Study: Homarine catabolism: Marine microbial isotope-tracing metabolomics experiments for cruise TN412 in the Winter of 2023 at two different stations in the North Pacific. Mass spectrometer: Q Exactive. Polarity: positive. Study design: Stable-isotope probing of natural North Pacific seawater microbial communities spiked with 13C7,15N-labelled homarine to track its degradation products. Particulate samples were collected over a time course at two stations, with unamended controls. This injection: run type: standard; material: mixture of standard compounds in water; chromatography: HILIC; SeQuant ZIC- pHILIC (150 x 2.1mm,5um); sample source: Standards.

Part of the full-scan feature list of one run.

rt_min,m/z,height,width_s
1.65,394.207,1.3e5,13
1.65,348.202,1.1e5,11
1.65,112.421,5.7e4,10
1.65,209.042,5.1e4,7
1.65,340.233,4.8e4,8
1.65,132.102,4.0e4,5
1.65,212.936,3.8e4,16
1.65,415.212,3.7e4,16
1.65,205.085,3.7e4,9
1.65,247.181,3.4e4,5
1.65,171.102,3.2e4,12
1.67,239.089,1.4e5,16
1.67,91.030,1.0e5,197
1.67,338.181,8.3e4,9
1.67,151.179,6.8e4,9
1.67,245.113,6.3e4,4
1.67,197.117,6.2e4,13
1.67,227.240,2.9e4,10
1.68,285.131,2.0e5,7
1.68,257.100,1.7e5,9
1.68,482.282,1.0e5,12
1.68,129.091,7.8e4,15
1.68,341.121,5.3e4,10
1.68,99.045,4.5e4,15
1.68,172.097,3.8e4,10
1.68,324.181,3.7e4,10
1.68,321.202,3.6e4,5
1.70,157.134,5.7e4,8
1.70,198.185,4.7e4,49
1.70,632.847,4.1e4,15
1.70,97.065,3.7e4,21
1.70,486.865,3.5e4,10
1.71,377.192,5.0e4,11
1.71,92.058,4.3e4,41
1.71,228.123,4.0e4,11
1.71,171.065,3.9e4,9
1.71,247.118,3.7e4,7
1.73,160.097,4.9e4,26
1.73,340.176,4.6e4,12
1.73,105.045,3.3e4,9
